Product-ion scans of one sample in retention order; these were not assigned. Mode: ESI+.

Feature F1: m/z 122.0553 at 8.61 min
mz         rel_int
=====================
107.072    999
106.065    689

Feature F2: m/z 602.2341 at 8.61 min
mz         rel_int
=====================
600.436    552
546.395    249
545.374    455
493.279    999
490.315    885
488.306    282
281.128    312
226.078    527
225.077    876
207.062    459
179.069    632
165.053    421
161.065    261
151.074    443

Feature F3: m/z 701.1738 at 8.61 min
mz         rel_int
=====================
685.442    333
640.467    274
528.334    274
417.201    344
378.168    274
348.225    311
320.155    370
302.148    333
284.129    365
227.957    419
226.953    999
201.090    381
158.962    354
145.105    290

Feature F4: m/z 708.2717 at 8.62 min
mz         rel_int
=====================
705.513    388
664.471    263
607.390    532
552.328    293
551.327    964
521.431    273
496.267    731
495.265    800
439.209    999
383.140    567
369.181    293
243.946    259
237.113    273
158.962    253

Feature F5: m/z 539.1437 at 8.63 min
mz         rel_int
=====================
537.393    110
537.330    102
499.287    174
498.281    339
497.278    999
442.207    149
441.215    504
385.152    145
327.967    77
327.081    69
292.182    82
255.233    72
167.129    72
137.063    85

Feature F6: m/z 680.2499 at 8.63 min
mz         rel_int
=====================
677.480    124
677.449    112
663.450    232
608.396    379
607.390    444
553.339    103
552.329    275
551.324    786
496.268    269
495.266    999
440.206    200
439.203    395
383.139    275
327.079    103

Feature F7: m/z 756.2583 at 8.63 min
mz         rel_int
=====================
753.341    133
712.382    271
711.378    202
687.440    337
686.439    765
685.432    999
653.410    140
644.417    145
631.447    135
607.398    160
552.006    140
439.189    143
226.943    153
95.068     130

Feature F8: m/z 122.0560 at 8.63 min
mz         rel_int
=====================
108.073    228
107.070    999
106.072    617

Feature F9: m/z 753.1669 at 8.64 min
mz         rel_int
=====================
751.511    134
749.542    236
712.379    247
711.384    487
710.382    345
709.378    598
694.348    204
693.346    180
687.429    225
686.433    665
685.433    999
522.981    115
381.173    111
317.063    104

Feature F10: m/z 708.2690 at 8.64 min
mz         rel_int
=====================
706.536    257
706.484    295
663.445    319
608.383    397
607.382    657
553.307    257
552.331    280
551.317    397
496.261    408
495.265    999
440.210    327
439.203    350
403.135    222
371.155    299

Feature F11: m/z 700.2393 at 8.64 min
mz         rel_int
=====================
642.480    237
641.437    271
640.460    479
589.338    228
528.327    308
416.204    283
321.145    237
320.150    999
302.138    285
274.145    394
256.134    574
229.144    237
226.953    385
150.132    220

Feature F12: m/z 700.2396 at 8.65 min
mz         rel_int
=====================
640.447    905
589.347    389
529.335    552
528.328    760
416.206    730
360.142    320
321.152    389
320.150    999
274.145    349
256.131    585
246.149    425
226.952    523
150.089    502
145.066    371

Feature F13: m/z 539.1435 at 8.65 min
mz         rel_int
=====================
537.403    373
537.338    283
500.271    171
499.256    179
498.310    171
498.269    790
497.277    999
491.720    186
442.219    287
441.220    597
222.095    175
208.086    179
158.969    231
132.988    164

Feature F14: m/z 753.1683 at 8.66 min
mz         rel_int
=====================
751.506    152
714.378    156
713.377    139
712.378    171
711.375    806
710.380    436
709.378    831
696.355    144
695.340    204
693.352    173
687.424    258
686.435    519
685.434    999
158.960    154

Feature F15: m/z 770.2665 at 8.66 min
mz         rel_int
=====================
767.496    153
700.460    145
686.436    201
685.442    318
495.267    141
438.784    233
438.297    131
393.211    131
226.951    196
139.072    209
110.081    162
110.054    155
109.082    223
108.082    999

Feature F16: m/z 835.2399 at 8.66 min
mz         rel_int
=====================
833.601    136
832.605    188
831.594    226
720.461    90
685.443    90
685.426    90
226.949    163
175.124    255
174.129    106
174.081    194
173.078    999
171.087    105
170.101    90
158.962    75

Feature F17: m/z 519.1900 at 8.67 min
mz         rel_int
=====================
517.368    333
514.672    198
463.298    127
416.277    133
408.272    209
408.237    447
407.244    999
363.167    119
305.003    133
298.361    149
295.112    352
184.894    127
157.992    138
149.068    143

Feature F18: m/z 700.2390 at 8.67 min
mz         rel_int
=====================
641.459    336
640.447    999
588.351    383
530.336    286
528.326    909
416.202    286
320.151    726
284.129    456
274.143    460
261.110    303
256.135    779
246.151    383
229.123    276
228.140    313

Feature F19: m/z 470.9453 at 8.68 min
mz         rel_int
=====================
469.320    225
348.262    159
286.038    182
268.036    155
244.873    159
197.972    190
194.973    155
192.008    163
173.121    159
172.116    999
133.980    244
117.050    163
116.053    732
110.100    186

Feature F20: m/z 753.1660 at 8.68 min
mz         rel_int
=====================
751.513    104
750.554    104
713.387    152
712.389    532
711.377    999
710.383    662
709.378    796
708.751    102
695.355    312
695.348    222
693.350    166
686.440    649
685.434    741
669.396    99

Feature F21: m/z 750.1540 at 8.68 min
mz         rel_int
=====================
747.591    64
712.385    257
711.382    426
710.386    460
709.377    999
695.347    133
694.349    135
693.353    181
686.441    191
685.437    427
653.318    99
387.191    68
226.946    79
195.026    61

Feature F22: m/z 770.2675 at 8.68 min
mz         rel_int
=====================
700.458    87
685.442    195
606.449    79
495.256    110
388.249    139
362.921    129
346.226    98
345.224    126
244.223    87
214.130    98
110.080    131
109.076    213
108.082    999
107.072    100

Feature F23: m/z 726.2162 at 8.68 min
mz         rel_int
=====================
687.443    100
686.439    441
685.436    999

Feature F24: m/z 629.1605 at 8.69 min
mz         rel_int
=====================
623.889    528
608.068    471
583.906    482
519.379    516
357.320    597
357.169    608
351.079    574
335.216    516
262.880    586
232.098    540
181.044    999
158.957    471
156.991    574
115.103    563

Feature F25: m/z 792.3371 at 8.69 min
mz         rel_int
=====================
789.547    339
788.543    197
686.438    231
685.437    598
460.288    157
362.168    170
352.924    166
316.146    173
187.130    170
186.135    188
167.948    151
131.166    253
130.159    999
127.085    157

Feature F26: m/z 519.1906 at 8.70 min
mz         rel_int
=====================
517.372    96
463.309    110
454.341    61
408.242    314
407.239    999
371.168    70
315.219    61
295.142    65
295.113    162
188.961    68
182.966    57
157.100    58
156.039    62
109.066    57

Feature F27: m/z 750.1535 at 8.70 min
mz         rel_int
=====================
713.397    79
712.378    174
711.381    247
710.385    484
709.378    999
696.327    60
695.346    63
694.357    180
693.351    210
685.434    288
635.461    64
521.226    103
472.143    80
333.064    64

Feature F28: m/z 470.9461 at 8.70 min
mz         rel_int
=====================
469.382    145
431.978    102
347.263    116
339.144    139
286.037    142
255.058    131
188.915    113
176.034    102
173.117    261
172.115    999
168.981    122
129.985    122
128.140    131
116.054    825

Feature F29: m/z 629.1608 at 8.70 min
mz         rel_int
=====================
559.522    741
520.353    677
519.382    660
357.165    741
309.181    644
291.876    677
283.263    660
241.960    725
236.059    805
219.927    773
184.883    644
173.146    660
139.079    999
131.156    693

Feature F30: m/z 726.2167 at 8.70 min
mz         rel_int
=====================
687.442    115
686.439    419
685.435    999

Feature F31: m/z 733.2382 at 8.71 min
mz         rel_int
=====================
689.439    461
689.424    738
688.450    999
673.455    699
669.409    492
531.215    492
449.213    907
431.916    438
419.241    423
337.086    453
279.081    653
243.948    661
226.948    476
189.101    430

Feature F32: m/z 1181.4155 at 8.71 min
mz         rel_int
=====================
686.441    59
685.436    89
522.362    30
521.421    28
521.368    103
520.366    347
519.363    999
489.428    33
463.311    27
407.242    41
362.930    29
226.949    53
203.121    29
110.117    30

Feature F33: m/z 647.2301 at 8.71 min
mz         rel_int
=====================
645.485    327
631.812    160
611.925    163
577.273    171
555.932    171
536.324    469
535.321    999
423.192    171
387.784    160
336.719    167
316.202    178
228.205    163
173.068    171
138.144    171

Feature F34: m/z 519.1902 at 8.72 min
mz         rel_int
=====================
517.366    658
506.364    153
445.231    121
441.313    130
409.253    136
408.236    243
407.241    999
296.107    144
186.132    142
186.113    121
185.893    118
177.011    142
158.961    121
149.187    130

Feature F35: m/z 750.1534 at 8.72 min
mz         rel_int
=====================
747.567    66
713.382    59
712.377    201
711.374    652
710.378    521
709.376    999
696.352    58
695.342    84
694.351    142
693.348    166
686.439    65
685.432    145
631.423    53
158.962    65

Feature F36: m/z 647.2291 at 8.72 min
mz         rel_int
=====================
645.480    930
563.515    342
535.321    999
494.176    349
481.682    370
469.537    398
442.304    328
423.203    713
391.310    405
299.145    356
293.068    398
288.952    349
282.285    314
153.010    314

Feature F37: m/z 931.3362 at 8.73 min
mz         rel_int
=====================
928.691    320
872.625    270
871.636    512
699.470    305
685.433    270
587.359    298
323.110    999
305.102    394
288.093    250
287.088    255
277.103    305
259.092    235
241.083    421
215.103    237

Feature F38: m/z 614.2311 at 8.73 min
mz         rel_int
=====================
611.917    100
503.310    421
502.308    999
446.247    253
391.179    213
390.184    301
371.178    100
368.411    113
344.224    115
338.330    111
317.122    124
226.946    113
138.104    109
132.147    104

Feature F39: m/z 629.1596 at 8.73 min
mz         rel_int
=====================
627.547    592
626.402    999
599.331    631
553.356    592
552.467    644
434.914    762
385.184    631
339.139    605
335.225    684
311.308    684
270.245    657
218.917    644
181.952    684
115.111    684

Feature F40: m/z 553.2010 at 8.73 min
mz         rel_int
=====================
551.621    389
550.623    999
550.481    192
534.599    227
494.689    207
466.295    303
385.172    318
313.186    373
284.010    308
282.278    227
207.873    227
200.096    222
184.882    217
128.952    202

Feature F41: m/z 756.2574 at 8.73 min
mz         rel_int
=====================
713.380    449
712.380    914
711.375    999
696.336    187
695.350    187
688.444    135
687.440    130
686.426    376
685.426    460
523.228    123
474.153    184
473.258    189
314.152    137
266.206    125

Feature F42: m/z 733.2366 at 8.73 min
mz         rel_int
=====================
730.543    620
688.482    694
688.429    888
674.467    832
673.466    758
669.415    536
664.469    546
621.365    999
561.340    795
395.181    500
319.085    500
226.953    758
135.006    546
129.986    509

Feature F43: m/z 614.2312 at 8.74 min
mz         rel_int
=====================
600.170    107
589.110    98
503.313    210
502.309    999
447.241    182
392.199    125
391.189    182
390.186    398
372.170    116
316.113    135
283.275    127
263.092    101
219.050    92
184.885    111

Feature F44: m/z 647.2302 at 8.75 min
mz         rel_int
=====================
645.470    380
536.325    361
535.316    999
437.238    253
424.202    224
423.193    497
423.125    224
405.183    473
382.307    278
252.866    229
240.183    273
131.003    253
129.982    239
121.012    229

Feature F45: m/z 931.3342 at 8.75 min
mz         rel_int
=====================
929.681    522
928.684    535
871.612    276
811.606    315
759.496    302
699.478    454
324.115    370
323.114    752
305.104    999
287.087    344
277.102    509
259.099    606
213.088    370
200.085    292

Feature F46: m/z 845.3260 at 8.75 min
mz         rel_int
=====================
843.645    772
785.584    720
734.501    412
733.485    802
673.461    795
621.365    540
561.326    488
280.089    569
279.086    999
235.096    523
189.094    720
186.131    557
184.114    453
161.099    476

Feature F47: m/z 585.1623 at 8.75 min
mz         rel_int
=====================
583.446    260
582.914    307
582.394    266
548.312    278
540.354    301
519.362    260
345.154    384
313.185    999
312.174    296
255.231    266
226.955    278
184.909    325
175.002    248
107.969    254

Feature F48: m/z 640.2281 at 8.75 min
mz         rel_int
=====================
638.532    460
576.392    449
391.290    483
369.313    583
358.346    471
344.856    640
284.272    516
283.266    999
265.960    573
175.957    471
153.001    516
145.962    449
133.064    561
96.944     483

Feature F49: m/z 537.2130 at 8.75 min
mz         rel_int
=====================
387.129    571
334.159    585
289.158    628
278.769    571
257.157    571
250.933    671
210.083    599
206.073    614
197.974    571
184.884    571
158.961    999
151.048    614
149.136    599
133.103    685

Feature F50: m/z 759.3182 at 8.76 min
mz         rel_int
=====================
757.544    999
756.528    430
756.008    344
674.455    377
647.461    960
644.403    489
535.313    417
430.291    377
424.772    337
423.191    450
270.985    384
264.857    357
243.936    562
158.919    337

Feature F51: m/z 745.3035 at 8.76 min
mz         rel_int
=====================
713.799    65
709.378    999
693.343    223
685.427    170
653.313    90
634.434    177
633.418    106
631.399    82
613.502    59
521.302    91
471.135    80
314.074    66
267.175    61
129.987    70

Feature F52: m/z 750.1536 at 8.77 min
mz         rel_int
=====================
712.382    200
711.382    445
710.383    518
709.381    999
695.351    117
694.353    121
693.348    235
653.315    34
632.429    33
631.426    35
489.194    31
487.183    34
387.209    38
315.050    32

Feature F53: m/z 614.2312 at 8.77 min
mz         rel_int
=====================
503.310    279
502.311    999
446.235    175
428.235    90
391.191    158
390.188    204
304.124    76
283.266    122
265.953    94
260.314    69
255.232    119
223.129    89
191.138    68
171.055    80

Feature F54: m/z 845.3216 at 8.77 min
mz         rel_int
=====================
842.636    480
733.486    837
673.466    698
622.335    379
561.339    999
533.484    402
512.786    513
451.238    374
297.104    480
279.087    692
265.966    519
235.098    692
205.088    435
187.069    435

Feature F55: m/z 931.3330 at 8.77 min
mz         rel_int
=====================
929.686    428
928.679    990
872.638    473
760.501    281
759.514    317
756.546    441
323.111    855
305.102    467
287.096    454
260.099    424
259.097    999
231.101    291
213.090    346
145.058    287

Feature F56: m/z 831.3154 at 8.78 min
mz         rel_int
=====================
828.554    617
720.477    505
719.475    999
645.375    311
607.346    453
511.359    306
494.687    294
463.307    323
420.870    335
338.119    306
226.949    705
208.136    311
173.076    905
151.082    306

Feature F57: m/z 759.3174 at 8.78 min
mz         rel_int
=====================
757.539    374
757.497    470
757.040    451
756.534    793
648.443    483
647.447    973
535.327    999
362.906    322
354.920    335
320.135    354
242.168    354
226.955    354
158.966    522
98.068     316

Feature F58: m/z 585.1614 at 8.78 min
mz         rel_int
=====================
583.329    419
582.390    561
553.392    390
542.013    409
540.365    466
387.154    409
385.177    580
345.157    809
313.183    866
243.935    495
241.116    504
226.946    666
173.078    419
158.966    999

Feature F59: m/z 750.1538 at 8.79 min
mz         rel_int
=====================
747.575    49
713.381    59
712.380    221
711.380    570
710.384    504
709.381    999
696.345    61
695.351    117
694.352    96
693.350    306
653.316    71
631.428    38
487.178    38
387.205    33

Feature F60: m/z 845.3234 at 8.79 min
mz         rel_int
=====================
843.643    328
842.644    433
785.586    425
734.486    473
733.494    999
673.459    530
621.363    655
561.330    388
297.094    376
279.087    821
235.106    526
233.077    481
226.947    283
215.061    299

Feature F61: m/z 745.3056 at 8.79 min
mz         rel_int
=====================
742.552    33
710.389    47
709.381    999
693.357    242
653.310    57
637.266    39
633.436    60
631.434    40
522.304    51
521.325    47
331.145    41
315.054    45
226.956    32
158.967    32

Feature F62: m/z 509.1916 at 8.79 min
mz         rel_int
=====================
507.240    450
506.338    999
474.313    529
460.711    509
422.231    411
397.224    392
375.136    402
371.163    431
325.199    411
309.140    441
303.126    392
284.337    402
195.983    480
173.073    402

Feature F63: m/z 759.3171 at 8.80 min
mz         rel_int
=====================
757.537    640
757.472    596
755.606    596
648.457    613
647.437    999
574.767    509
536.327    657
535.323    631
517.320    807
451.022    587
423.197    544
265.969    509
226.950    684
128.032    535

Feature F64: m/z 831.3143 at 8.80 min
mz         rel_int
=====================
829.584    631
828.570    876
719.484    500
718.457    462
645.388    462
615.995    462
545.274    669
533.262    528
486.352    452
267.078    452
216.924    754
203.070    490
158.964    999
131.086    452

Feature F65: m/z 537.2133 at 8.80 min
mz         rel_int
=====================
535.366    828
535.333    999
392.419    687
369.216    671
312.199    671
282.273    671
245.113    702
207.138    609
158.962    624
149.105    796
147.066    765
129.988    609
129.052    843
126.898    671

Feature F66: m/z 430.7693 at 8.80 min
mz         rel_int
=====================
428.375    346
402.226    375
372.174    432
327.161    509
312.305    355
312.285    375
311.294    999
309.281    384
265.127    547
226.956    576
161.089    336
158.968    653
123.049    384
117.076    365

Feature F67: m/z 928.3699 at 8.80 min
mz         rel_int
=====================
926.665    392
871.628    483
700.487    309
699.463    415
644.401    328
360.151    335
323.116    999
305.102    516
287.091    596
277.113    411
265.964    313
259.097    792
226.953    290
213.098    283

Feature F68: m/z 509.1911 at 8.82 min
mz         rel_int
=====================
507.371    857
507.335    809
506.403    488
423.078    392
398.241    405
397.209    392
371.169    999
299.344    381
287.923    476
257.311    381
216.075    392
129.992    428
125.927    416
122.099    440

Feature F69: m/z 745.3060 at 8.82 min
mz         rel_int
=====================
709.381    999
693.348    247
691.995    33
653.316    74
634.439    39
633.440    66
631.424    38
610.939    34
522.306    34
521.309    66
409.246    34
409.182    34
387.205    35
333.067    40

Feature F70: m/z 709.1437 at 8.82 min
mz         rel_int
=====================
707.632    494
707.499    662
705.981    536
705.489    536
695.355    568
607.382    715
383.147    631
371.163    715
324.270    641
243.943    505
226.953    999
200.918    568
129.982    505
107.966    558

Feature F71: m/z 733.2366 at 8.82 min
mz         rel_int
=====================
674.458    920
673.469    684
667.530    618
663.458    802
488.268    658
458.885    684
407.950    618
320.090    868
233.069    684
218.907    671
215.073    697
192.942    671
159.078    591
133.101    999

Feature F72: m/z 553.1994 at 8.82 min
mz         rel_int
=====================
551.632    904
551.438    312
551.369    275
550.625    703
519.335    291
498.282    999
497.281    846
442.224    344
441.213    333
369.205    502
311.301    259
298.343    296
284.277    280
271.235    254

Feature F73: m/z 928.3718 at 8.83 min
mz         rel_int
=====================
926.677    423
871.652    598
699.480    262
362.170    364
323.114    999
314.140    246
305.098    567
287.097    497
277.112    257
259.095    545
249.111    246
241.087    262
200.952    240
158.965    240

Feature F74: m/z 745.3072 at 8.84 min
mz         rel_int
=====================
710.385    42
709.379    999
693.350    195
653.326    54
635.422    41
634.438    35
633.437    49
631.406    55
521.305    66
521.218    39
447.149    44
441.294    32
409.180    46
333.068    57

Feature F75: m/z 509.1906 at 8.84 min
mz         rel_int
=====================
507.330    999
506.326    827
504.111    641
492.277    530
469.315    567
398.220    530
373.168    555
371.150    543
338.375    543
277.793    555
275.110    518
172.108    543
163.073    629
136.124    518

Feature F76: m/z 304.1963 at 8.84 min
mz         rel_int
=====================
300.149    223
289.153    313
257.122    217
249.130    301
247.111    211
213.234    241
212.237    999
172.093    349
158.195    223
141.875    247
123.115    277
121.087    241

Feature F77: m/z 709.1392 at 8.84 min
mz         rel_int
=====================
707.473    999
705.524    451
641.137    428
534.827    443
495.256    488
371.147    533
335.092    451
325.062    368
311.294    451
226.954    458
217.088    443
197.972    390
158.961    360
129.983    383

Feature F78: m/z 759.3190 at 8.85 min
mz         rel_int
=====================
757.538    666
757.493    666
714.395    642
714.355    507
648.423    444
647.443    943
535.323    999
435.281    468
235.103    468
226.944    587
225.075    412
216.923    531
159.965    460
113.077    452

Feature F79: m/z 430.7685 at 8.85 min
mz         rel_int
=====================
428.383    209
371.287    209
314.315    233
312.292    215
311.296    999
310.284    257
309.283    227
226.958    383
215.072    233
198.973    227
198.185    287
158.964    233
156.956    257
110.115    263

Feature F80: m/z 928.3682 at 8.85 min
mz         rel_int
=====================
871.629    554
816.573    294
759.492    340
699.479    290
644.409    298
587.354    348
362.165    601
323.111    991
306.107    500
305.099    999
288.155    319
277.111    642
259.095    647
226.948    353

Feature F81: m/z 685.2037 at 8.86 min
mz         rel_int
=====================
683.421    987
666.411    725
608.400    678
425.220    607
397.342    559
331.683    714
328.072    547
311.297    559
270.769    571
243.930    559
161.129    559
147.118    999
130.915    583
129.985    547

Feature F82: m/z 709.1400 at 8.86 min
mz         rel_int
=====================
707.507    986
707.457    999
651.260    727
539.388    609
505.362    765
476.890    727
425.138    622
409.212    558
371.157    921
331.139    597
324.158    636
298.004    649
218.915    597
187.138    584

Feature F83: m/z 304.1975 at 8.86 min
mz         rel_int
=====================
302.169    149
274.143    190
273.129    131
261.133    149
259.280    131
249.127    104
225.244    163
213.234    185
213.080    86
212.237    999
211.126    208
204.818    149
184.209    118
175.796    136

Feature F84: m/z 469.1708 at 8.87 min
mz         rel_int
=====================
442.209    272
340.175    469
329.165    310
314.685    356
294.015    325
268.025    288
249.051    340
173.125    325
172.116    999
171.008    363
155.907    310
129.990    431
128.140    379
116.051    689

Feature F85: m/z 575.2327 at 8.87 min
mz         rel_int
=====================
573.438    979
571.729    593
464.307    663
463.300    999
376.200    504
371.168    514
357.157    455
351.188    504
333.163    485
278.779    593
258.138    465
215.133    584
158.966    425
133.080    514

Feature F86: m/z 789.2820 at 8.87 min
mz         rel_int
=====================
787.540    646
786.064    673
730.511    393
711.391    519
709.384    999
562.308    500
505.286    793
393.187    486
379.926    406
279.085    813
277.153    686
226.947    852
205.097    399
158.961    673

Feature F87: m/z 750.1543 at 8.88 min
mz         rel_int
=====================
713.388    24
712.383    175
711.381    509
710.385    431
709.382    999
696.348    41
695.349    106
694.353    127
693.351    201
655.318    26
653.317    68
631.426    32
487.183    25
387.211    32

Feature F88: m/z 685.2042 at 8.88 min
mz         rel_int
=====================
683.424    882
681.437    470
676.707    451
497.848    460
384.151    568
383.134    460
382.151    451
371.152    441
311.300    999
271.005    627
226.953    470
221.082    441
162.946    451
158.962    539

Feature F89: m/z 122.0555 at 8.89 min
mz         rel_int
=====================
116.106    126
107.072    856
107.051    171
106.068    999

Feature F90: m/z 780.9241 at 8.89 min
mz         rel_int
=====================
771.018    688
655.315    544
311.919    544
305.138    544
283.063    644
283.022    555
233.102    566
226.954    999
216.924    932
199.116    555
178.115    555
129.992    688
123.086    544
122.097    788

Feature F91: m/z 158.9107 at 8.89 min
mz         rel_int
=====================
146.087    999
145.074    917
137.864    51
129.072    381
118.066    309

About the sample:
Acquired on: maXis
Preparation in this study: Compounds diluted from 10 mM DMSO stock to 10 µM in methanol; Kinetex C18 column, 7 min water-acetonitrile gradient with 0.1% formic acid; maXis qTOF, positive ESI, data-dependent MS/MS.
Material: natural product library compound MLS001048954
Method: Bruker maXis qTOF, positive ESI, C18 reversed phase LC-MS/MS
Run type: standard
Dataset: NIH Natural Products Library
Repository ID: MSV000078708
